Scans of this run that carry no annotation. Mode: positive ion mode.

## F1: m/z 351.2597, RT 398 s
++++ [50-100%] | 349.235
+++ [20-50%] | 123.047
++ [5-20%] | 325.205 138.060 197.048 179.035 167.035 349.195 214.076

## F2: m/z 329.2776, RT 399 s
++++ [50-100%] | 95.090 109.105 81.075 261.224
+++ [20-50%] | 107.089 279.234 119.090 93.075 135.121 123.121

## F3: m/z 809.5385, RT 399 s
++++ [50-100%] | 737.503
+++ [20-50%] | 131.075 738.506
++ [5-20%] | 132.078 351.254 483.307 739.510

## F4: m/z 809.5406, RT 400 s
++++ [50-100%] | 737.505
+++ [20-50%] | 131.075 738.507 483.308

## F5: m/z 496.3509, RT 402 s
++++ [50-100%] | 184.077
+++ [20-50%] | 104.112
++ [5-20%] | 125.004 185.080 86.101
+ [0-5%] | 313.276 478.331

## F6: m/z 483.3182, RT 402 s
++++ [50-100%] | 481.331 483.311
++ [5-20%] | 308.298 149.100 309.299
+ [0-5%] | 184.076 189.130 339.296

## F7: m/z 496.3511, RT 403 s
++++ [50-100%] | 184.077
+++ [20-50%] | 104.112
++ [5-20%] | 125.004 185.080 86.102
+ [0-5%] | 313.276 478.330 258.113

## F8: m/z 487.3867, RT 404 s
++++ [50-100%] | 484.349
+++ [20-50%] | 485.351
++ [5-20%] | 313.273
+ [0-5%] | 147.119 423.328 109.106 483.347

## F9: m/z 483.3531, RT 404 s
++++ [50-100%] | 483.346
++ [5-20%] | 481.330
+ [0-5%] | 308.299 149.101 333.242 446.286 309.305 121.107 313.274 397.271

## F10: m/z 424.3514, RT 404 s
++++ [50-100%] | 149.100
+++ [20-50%] | 189.130 335.193 85.033 353.203
++ [5-20%] | 150.102 317.182 175.114 257.193 203.147

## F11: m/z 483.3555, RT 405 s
++++ [50-100%] | 481.330
++ [5-20%] | 308.296 149.099 333.243

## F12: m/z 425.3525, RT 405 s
++++ [50-100%] | 149.100
+++ [20-50%] | 189.131
++ [5-20%] | 175.116 85.034 150.103 203.148 335.192 190.135 121.105 201.130

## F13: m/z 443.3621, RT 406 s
++++ [50-100%] | 149.100 189.131
++ [5-20%] | 203.147 175.116 425.343 165.095 190.134 151.080 109.105 150.103

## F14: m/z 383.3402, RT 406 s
++++ [50-100%] | 159.120 145.106 157.105 147.121 133.104
+++ [20-50%] | 161.137 335.191 81.075 173.137 213.170

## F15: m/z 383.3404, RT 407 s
++++ [50-100%] | 145.105 159.121 157.105 147.121
+++ [20-50%] | 107.090 109.106 365.322 133.105 105.075 161.137

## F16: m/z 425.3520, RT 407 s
++++ [50-100%] | 149.100
+++ [20-50%] | 189.131
++ [5-20%] | 175.115 203.145 150.104 190.134 85.033 145.105 201.131 309.260

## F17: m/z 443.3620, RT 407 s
++++ [50-100%] | 149.100 189.131
+++ [20-50%] | 175.115
++ [5-20%] | 203.146 150.105 190.134 149.136 425.342 121.107 441.297

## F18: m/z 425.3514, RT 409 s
++++ [50-100%] | 149.100
+++ [20-50%] | 189.131
++ [5-20%] | 203.147 175.115 355.217 337.206 150.102 85.034 159.120 145.104

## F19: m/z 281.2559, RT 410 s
++++ [50-100%] | 95.090 81.075
+++ [20-50%] | 109.106 93.074 97.106 133.105 121.106 147.121 107.089 83.092

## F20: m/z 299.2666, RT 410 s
++++ [50-100%] | 95.090 81.075 109.106 133.105 107.090
+++ [20-50%] | 121.105 83.091 93.074 97.105 135.121

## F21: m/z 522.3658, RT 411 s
++++ [50-100%] | 184.077
+++ [20-50%] | 104.112
++ [5-20%] | 185.080
+ [0-5%] | 125.004 339.293 504.346 86.101

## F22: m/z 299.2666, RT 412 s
++++ [50-100%] | 95.091 81.075 121.105 133.106
+++ [20-50%] | 135.121 109.105 83.091 93.075 147.121 107.090

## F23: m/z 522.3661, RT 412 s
++++ [50-100%] | 184.077
+++ [20-50%] | 104.112
++ [5-20%] | 185.081
+ [0-5%] | 125.004 504.346 86.101 339.293

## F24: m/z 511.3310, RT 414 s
++++ [50-100%] | 475.308 475.807 131.075 184.078
+++ [20-50%] | 509.293 476.315 117.096 201.100 371.240 482.317

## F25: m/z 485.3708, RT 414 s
++++ [50-100%] | 483.343 483.313
++ [5-20%] | 184.078 313.277 482.306 333.243 104.111 453.294 201.100 439.324

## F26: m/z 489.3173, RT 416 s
++++ [50-100%] | 487.374
+++ [20-50%] | 486.366 453.298
++ [5-20%] | 117.094 453.800 175.135 131.080 121.106 107.088 93.075

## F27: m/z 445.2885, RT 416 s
++++ [50-100%] | 149.100
+++ [20-50%] | 409.272 189.132 151.079 425.346 159.119 409.772 230.121 201.102 175.112

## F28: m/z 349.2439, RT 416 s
++++ [50-100%] | 98.979 151.080 95.090
+++ [20-50%] | 107.089 235.096 179.043 81.076 335.189 347.219 217.088

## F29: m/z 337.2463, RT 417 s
++++ [50-100%] | 123.048
++ [5-20%] | 305.214 319.198 124.051 163.080 137.063 277.217
+ [0-5%] | 261.104 149.063 95.092

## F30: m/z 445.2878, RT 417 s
++++ [50-100%] | 149.099
+++ [20-50%] | 120.085 189.131 409.268 181.085 201.099 425.341 409.768
++ [5-20%] | 166.087 145.106

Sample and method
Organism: Mus musculus
Instrument: impact
This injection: method: LC-MS C18 positive ESI, maXis Impact; health: healthy; treatment: uninfected control; infection phase: post; time: day 7 post-infection; material: feces; latitude and longitude as deposited: 32.84 N, 117.26 W; extract: 50% methanol
Keywords: Chagas, fecal, Trypanosoma cruzi
